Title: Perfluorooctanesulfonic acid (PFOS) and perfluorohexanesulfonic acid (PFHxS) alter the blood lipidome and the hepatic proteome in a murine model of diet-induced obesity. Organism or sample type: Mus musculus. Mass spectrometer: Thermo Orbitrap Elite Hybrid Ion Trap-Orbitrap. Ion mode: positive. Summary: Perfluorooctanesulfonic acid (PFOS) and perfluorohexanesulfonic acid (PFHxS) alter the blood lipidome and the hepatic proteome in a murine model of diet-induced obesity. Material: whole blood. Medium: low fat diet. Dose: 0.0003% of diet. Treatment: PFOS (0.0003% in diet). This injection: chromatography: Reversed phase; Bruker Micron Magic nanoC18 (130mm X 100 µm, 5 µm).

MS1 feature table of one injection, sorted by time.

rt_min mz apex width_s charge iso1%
25.28 413.077 7.4e3 29 1 29
25.28 432.090 2.4e3 49 - -
25.28 670.839 1.6e3 42 - -
25.28 701.325 1.0e3 9 - -
25.28 361.032 9.3e2 33 - -
25.32 662.325 1.5e3 20 - -
25.32 429.888 1.3e3 17 3 63
25.32 570.340 9.2e2 65 - -
25.34 630.860 2.9e4 15 2 56
25.34 628.383 2.0e4 17 2 65
25.34 630.329 4.9e3 15 2 68
25.34 500.799 4.4e3 10 2 47
25.34 492.285 4.0e3 13 2 39
25.34 659.847 2.5e3 35 2 61
25.34 511.790 2.3e3 13 2 51
25.34 509.312 2.0e3 10 - -
25.34 503.276 1.9e3 10 - -
25.34 668.361 1.8e3 36 2 63
25.34 481.277 1.7e3 197 - -
25.34 527.283 1.5e3 174 - -
25.34 1045.600 8.7e2 44 - -
25.34 688.199 7.6e2 23 - -
25.38 633.338 2.2e4 17 2 56
25.38 514.267 2.4e3 13 - -
25.38 421.329 9.6e2 303 - -
25.38 461.251 8.5e2 59 - -
25.44 651.334 2.7e3 39 2 76
25.44 679.352 1.3e3 65 2 65
25.48 472.288 3.6e3 19 2 38
25.48 480.801 2.8e3 15 2 63
25.48 483.279 1.4e3 11 - -
25.48 671.341 1.3e3 43 - -
25.48 495.257 7.9e2 142 - -
25.52 494.270 1.5e3 11 - -
25.52 442.558 9.9e2 13 3 61
25.52 684.307 9.7e2 44 2 88
25.57 644.360 2.6e4 17 2 69
25.57 652.873 2.6e4 17 2 65
25.57 650.396 2.1e4 17 2 60
25.57 655.351 1.6e4 15 2 74
25.57 652.343 3.7e3 17 2 70
25.57 444.564 2.2e3 20 3 79
25.57 429.910 1.9e3 17 3 73
25.57 428.257 1.3e3 30 - -
25.57 541.159 8.3e2 30 - -
25.63 430.888 1.5e4 13 - -
25.63 432.885 1.3e4 13 1 12
25.63 428.891 7.2e3 13 - -
25.63 422.582 3.7e3 13 3 54
25.63 452.870 3.6e3 10 - -
25.63 673.348 2.9e3 29 2 57
25.63 454.867 2.7e3 15 - -
25.63 435.585 1.5e3 11 - -
25.63 690.374 1.5e3 36 2 70
25.63 389.251 1.3e3 59 - -
25.63 436.879 1.2e3 78 - -
25.63 456.864 1.2e3 47 - -
25.63 441.261 9.7e2 18 - -
25.63 701.365 8.8e2 28 - -
25.65 514.299 2.9e3 13 - -
25.65 522.812 2.4e3 13 - -
25.65 681.861 1.9e3 31 2 60
25.65 450.873 1.7e3 13 - -
25.65 533.803 1.5e3 10 - -
25.69 692.851 1.4e3 42 2 64
25.73 381.225 3.7e3 68 1 20
25.73 684.338 1.3e3 46 - -
25.73 477.246 8.2e2 26 - -
25.78 494.301 5.1e3 12 2 46
25.78 502.814 3.5e3 12 - -
25.78 444.585 2.7e3 20 3 77
25.78 513.805 2.5e3 12 - -
25.78 674.355 2.1e3 22 2 65
25.78 366.197 9.1e2 73 - -
25.78 494.281 8.9e2 51 - -
25.84 674.886 1.6e4 18 2 58
25.84 666.373 1.5e4 18 2 63
25.84 672.409 1.3e4 18 2 58
25.84 677.364 1.1e4 18 2 62
25.84 437.257 4.3e3 18 3 89
25.84 459.240 4.2e3 18 3 48
25.84 450.260 2.5e3 17 3 71
25.84 451.912 1.6e3 15 - -
25.84 455.936 1.4e3 24 - -
25.84 457.588 1.2e3 25 - -
25.84 448.608 1.0e3 34 - -
25.84 403.246 7.8e2 14 - -
25.89 442.933 2.0e3 21 3 102
25.89 431.892 1.4e3 80 - -
25.94 703.874 1.7e3 22 2 92
25.94 544.825 1.4e3 13 - -
25.94 715.367 1.1e3 26 - -
25.94 464.894 8.4e2 58 - -
25.99 695.361 2.4e3 30 2 64
25.99 712.387 1.2e3 53 2 82
25.99 637.093 8.3e2 16 - -
26.05 472.263 1.8e3 38 3 50
26.07 677.395 2.8e4 14 2 70
26.07 685.909 1.9e4 16 2 65
26.07 696.900 9.2e3 16 2 68
26.07 699.377 4.3e3 17 2 74
26.07 457.608 3.9e3 17 3 68
26.07 459.260 3.5e3 17 3 81
26.07 464.936 2.1e3 25 3 100
26.07 470.611 1.5e3 33 3 72
26.07 463.618 1.4e3 11 - -
26.07 578.822 9.0e2 19 - -
26.09 688.386 8.2e3 16 2 66
26.09 694.422 7.9e3 16 2 63
26.09 451.933 6.9e3 17 3 86
26.09 524.827 4.7e3 11 2 54
26.09 516.314 4.0e3 14 2 69
26.09 473.915 3.4e3 16 3 64
26.09 535.818 2.7e3 11 - -
26.09 533.340 2.1e3 11 2 42
26.09 527.305 1.4e3 7 2 63
26.09 358.070 8.8e2 36 - -
26.12 437.251 1.5e3 379 - -
26.12 538.296 1.5e3 10 - -
26.12 466.588 9.3e2 19 - -
26.16 463.284 1.8e3 17 - -
26.18 717.374 1.5e3 25 - -
26.18 725.887 1.1e3 24 - -
26.18 714.865 1.1e3 37 - -
26.18 734.400 1.1e3 16 - -
26.20 566.838 1.1e3 10 - -
26.20 529.072 8.2e2 206 - -
26.23 485.287 1.2e3 29 3 83
26.23 569.315 9.2e2 121 - -
26.23 690.159 9.0e2 32 - -
26.23 519.293 8.4e2 71 - -
26.23 393.209 8.1e2 33 - -
26.28 707.922 1.1e4 13 2 61
26.28 718.913 6.0e3 13 2 70
26.28 716.435 4.9e3 13 2 75
26.28 488.590 3.2e3 15 3 87
26.28 423.235 1.7e3 139 - -
26.32 699.408 1.5e4 15 2 78
26.32 466.608 6.3e3 16 3 81
26.32 710.400 4.2e3 15 2 70
26.32 546.840 4.1e3 13 2 57
26.32 472.283 3.9e3 16 3 64
26.32 479.611 2.9e3 12 3 62
26.32 473.936 2.7e3 20 3 81
26.32 721.390 2.4e3 15 2 81
26.32 477.959 1.9e3 16 3 65
26.32 486.938 1.6e3 20 3 61
26.32 417.209 1.2e3 22 - -
26.34 538.327 4.3e3 13 2 53
26.34 557.831 2.2e3 13 - -
26.34 832.821 1.5e3 307 - -
26.34 555.354 1.5e3 13 2 83
26.34 549.318 1.1e3 12 - -
26.40 625.236 8.6e2 128 - -
26.43 739.386 9.5e2 17 - -
26.43 602.088 9.5e2 54 - -
26.45 503.266 1.6e3 33 3 82
26.45 508.962 1.1e3 43 - -
26.45 637.093 7.8e2 8 - -
26.50 371.315 4.1e3 106 1 27
26.50 732.412 2.3e3 12 2 66
26.50 741.427 1.9e3 12 - -
26.50 499.962 1.7e3 22 - -
26.50 488.945 1.6e3 21 3 56
26.50 522.113 1.1e3 97 - -
26.50 415.273 9.0e2 159 - -
26.50 432.068 8.4e2 104 - -
26.50 478.286 8.3e2 41 - -
26.50 395.062 8.2e2 112 - -
26.50 395.080 7.9e2 63 - -
26.50 449.096 7.7e2 43 - -
26.53 721.421 6.8e3 13 2 89
26.53 481.284 5.6e3 19 3 77
26.55 486.959 3.2e3 22 3 86
26.55 582.103 1.2e3 663 - -
26.55 495.938 9.9e2 17 - -
26.55 872.817 9.7e2 82 - -
26.55 466.249 8.9e2 95 - -
26.58 729.935 4.2e3 19 2 82
26.58 740.926 2.6e3 14 - -
26.58 738.448 2.2e3 14 2 95
26.58 494.287 1.7e3 15 3 118
26.58 492.635 1.4e3 18 3 84
26.58 500.297 1.0e3 26 - -
26.58 498.310 9.4e2 8 - -
26.58 501.614 8.6e2 34 - -
26.60 488.611 2.6e3 14 - -
26.60 620.371 1.0e3 23 - -
26.60 356.280 1.0e3 399 - -
26.60 628.382 9.7e2 26 - -
26.62 568.854 3.9e3 15 2 50
26.62 560.340 3.5e3 13 2 76
26.62 579.844 2.1e3 10 - -
26.62 577.366 1.8e3 11 2 61
26.66 571.331 1.2e3 8 - -
26.66 434.275 7.9e2 32 - -
26.71 743.434 2.9e3 17 2 86
26.71 509.296 1.6e3 14 - -
26.71 517.941 1.5e3 18 3 88
26.71 762.939 1.1e3 19 2 63
26.71 514.637 1.1e3 27 3 63
26.71 754.426 9.1e2 14 - -
26.71 401.000 8.1e2 70 - -
26.77 495.959 5.2e3 17 3 68
26.77 501.634 2.8e3 19 3 82
26.77 523.113 2.2e3 32 1 36
26.77 503.286 1.9e3 17 3 70
26.77 751.948 1.9e3 20 2 95
26.77 760.461 1.1e3 17 2 64
26.77 516.289 8.1e2 30 3 102
26.81 507.310 1.5e3 26 3 79
26.84 425.251 1.3e3 151 - -
26.84 424.213 1.2e3 18 - -
26.84 466.140 1.0e3 344 - -
26.84 375.178 1.0e3 99 - -
26.84 374.102 8.4e2 9 - -
26.86 549.340 1.7e3 112 1 34
26.86 591.870 9.1e2 11 - -
26.88 582.353 2.9e3 12 2 62
26.88 838.837 1.7e3 277 - -
26.88 599.380 1.6e3 10 2 47
26.88 384.220 1.4e3 13 - -
26.88 516.645 1.3e3 22 - -
26.88 923.815 1.1e3 169 - -
26.88 653.375 9.2e2 24 - -
26.88 593.344 8.4e2 9 - -
26.91 590.866 3.7e3 10 2 65
26.91 773.961 9.6e2 29 2 100
26.91 358.070 8.9e2 45 - -
26.91 385.153 8.4e2 76 - -
26.93 431.092 3.3e3 130 - -
26.93 765.447 1.7e3 13 2 85
26.93 601.858 1.2e3 14 2 77
26.93 655.853 8.5e2 15 - -
26.96 447.123 6.1e3 347 - -
26.96 510.634 3.3e3 17 3 82
26.96 516.979 1.0e3 15 - -
26.96 529.313 9.7e2 27 3 102
26.96 456.865 9.7e2 12 - -
26.96 565.335 8.2e2 93 - -
26.96 497.272 7.7e2 118 - -
26.98 465.246 3.1e3 273 - -
26.98 787.840 1.9e3 379 - -
26.98 516.310 1.8e3 18 - -
26.98 523.637 1.4e3 13 3 66
26.98 517.962 1.2e3 36 3 106
26.98 447.346 1.0e3 248 - -
26.98 521.986 9.4e2 16 - -
26.98 450.114 8.9e2 126 - -
26.98 974.813 8.6e2 197 - -
26.98 584.356 8.0e2 93 - -
27.01 534.191 7.9e2 75 - -
27.06 441.072 1.3e3 26 - -
27.06 433.090 9.5e2 81 - -
27.11 351.214 1.8e3 91 - -
27.11 464.150 8.3e2 14 - -
27.11 538.312 7.6e2 16 - -
27.17 612.879 3.0e3 10 2 47
27.17 525.310 2.0e3 30 3 88
27.17 414.061 1.7e3 22 - -
27.17 621.392 1.1e3 8 - -
27.17 463.230 9.4e2 217 - -
27.17 470.281 9.3e2 74 - -
27.17 532.637 9.1e2 13 3 80
27.20 604.366 2.7e3 10 2 60
27.20 530.985 1.6e3 18 - -
27.20 623.870 1.2e3 13 2 87
27.20 787.461 1.0e3 14 - -
27.20 481.064 7.9e2 29 - -
27.22 968.796 9.1e2 153 - -
27.24 584.152 1.8e3 15 - -
27.28 420.244 1.1e3 121 - -
27.28 424.213 9.0e2 15 - -
27.28 672.408 8.0e2 15 - -
27.28 531.320 7.8e2 54 - -
27.30 384.220 9.5e2 13 - -
27.33 607.330 8.8e2 19 - -
27.33 618.830 7.7e2 42 - -
27.35 674.886 1.2e3 23 - -
27.35 473.199 1.1e3 8 - -
27.35 545.661 1.0e3 24 - -
27.38 670.151 8.9e2 91 - -
27.38 645.884 8.8e2 14 - -
27.40 414.270 7.9e3 41 - -
27.40 634.893 2.3e3 14 2 68
27.40 643.406 1.4e3 10 - -
27.40 917.799 9.5e2 147 - -
27.44 393.298 1.7e4 36 1 28
27.44 452.870 4.7e3 18 - -
27.44 469.277 2.9e3 84 - -
27.44 626.379 2.4e3 18 2 52
27.44 539.985 1.6e3 30 3 59
27.44 545.995 8.6e2 22 - -
27.49 430.888 1.7e4 19 1 8
27.49 428.891 9.0e3 26 1 7
27.49 434.882 6.1e3 26 - -
27.49 454.867 4.1e3 19 - -
27.49 450.873 2.6e3 16 - -
27.49 499.251 2.1e3 36 1 32
27.49 456.864 1.9e3 18 - -
27.49 436.879 1.5e3 21 - -
27.56 554.660 9.7e2 30 3 121
27.60 551.217 8.6e2 142 - -
27.63 435.235 3.7e3 454 - -
27.63 656.906 2.0e3 11 2 68
27.63 415.273 9.3e2 70 - -
27.63 597.152 9.3e2 91 - -
27.63 419.030 8.8e2 77 - -
27.63 455.313 8.2e2 43 - -
27.65 665.921 1.0e3 7 - -
27.68 648.393 1.6e3 16 2 62
27.68 432.597 8.6e2 7 - -
27.68 667.897 7.8e2 7 - -
27.70 372.319 1.0e3 57 - -
27.70 478.286 9.4e2 59 - -
27.70 681.228 8.3e2 27 - -
27.73 479.298 1.1e3 79 - -
27.73 436.239 1.1e3 101 - -
27.75 389.251 7.7e3 27 - -
27.75 395.240 5.8e3 127 1 23
27.75 365.230 2.6e3 82 - -
27.75 367.269 1.1e3 38 - -
27.75 385.104 9.6e2 63 - -
27.75 495.257 8.4e2 124 - -
27.78 367.209 3.4e3 58 1 25
27.78 405.225 1.1e3 149 - -
27.78 816.214 8.1e2 208 - -
27.78 688.198 7.7e2 27 - -
27.84 390.254 1.6e3 30 - -
27.84 606.828 1.4e3 13 2 53
27.84 452.949 1.1e3 8 3 78
27.86 678.919 1.4e3 12 2 54
27.86 687.432 8.8e2 10 - -
27.86 460.276 7.8e2 19 - -
27.88 447.272 1.6e3 19 - -
27.88 670.406 9.6e2 12 - -
27.88 608.210 8.4e2 159 - -
27.95 518.324 7.6e2 35 - -
27.97 570.340 2.4e3 29 - -
27.97 577.334 1.2e3 138 - -
27.97 449.287 9.5e2 134 - -
27.97 416.052 9.3e2 52 - -
27.97 390.197 8.6e2 87 - -
27.97 473.040 8.1e2 38 - -
28.00 379.209 4.3e3 47 1 26
28.00 358.071 1.1e3 100 - -
28.04 448.099 9.5e2 67 - -
28.04 467.624 8.8e2 13 3 94
28.07 700.932 9.7e2 10 2 63
28.09 385.147 1.8e3 14 - -
28.09 461.949 1.1e3 12 - -
28.25 533.309 7.8e2 115 - -
28.30 387.199 4.5e3 13 1 24
28.30 482.299 1.1e3 13 - -
28.34 387.235 1.4e3 24 - -
28.34 432.068 8.7e2 141 - -
28.34 426.218 8.7e2 67 - -
28.37 540.167 8.1e2 24 - -
28.40 372.319 9.1e2 21 - -
28.40 447.346 8.9e2 31 - -
28.42 356.073 4.2e3 23 - -
28.42 565.298 1.1e3 299 - -
28.42 493.030 8.3e2 30 - -
28.47 491.299 1.4e3 15 3 72
28.47 690.158 7.8e2 85 - -
28.50 496.975 1.1e3 12 3 87
28.50 492.052 9.4e2 270 - -
28.54 504.302 9.1e2 17 - -
28.59 430.888 1.4e4 13 1 10
28.59 428.891 7.5e3 13 - -
28.59 434.882 4.9e3 13 - -
28.59 452.870 3.0e3 16 - -
28.59 454.867 3.0e3 10 - -
28.59 436.879 1.7e3 17 - -
28.59 450.873 1.4e3 38 - -
28.59 571.344 9.7e2 51 - -
28.59 373.219 9.0e2 38 - -
28.65 415.052 2.8e3 109 - -
28.65 591.314 1.3e3 35 1 44
28.65 565.335 7.7e2 46 - -
28.72 505.974 1.9e3 11 3 68
28.72 511.650 1.6e3 11 3 82
28.72 363.022 8.4e2 116 - -
28.72 832.240 8.2e2 120 - -
28.72 523.288 8.1e2 14 - -
28.76 511.121 9.7e2 8 - -
28.76 374.102 9.5e2 41 - -
28.76 395.080 7.6e2 23 - -
28.78 419.995 8.1e2 90 - -
28.80 523.113 3.3e3 27 1 31
28.83 358.049 9.4e2 64 - -
28.83 730.826 8.1e2 142 - -
28.85 526.325 1.9e3 10 3 72
28.88 431.225 5.5e3 13 1 20
28.88 426.270 1.0e3 9 - -
28.88 351.141 8.6e2 74 - -
28.88 974.813 7.9e2 95 - -
28.90 567.314 5.4e3 77 1 30
28.90 463.303 1.8e3 109 1 34
28.90 552.330 1.1e3 44 - -
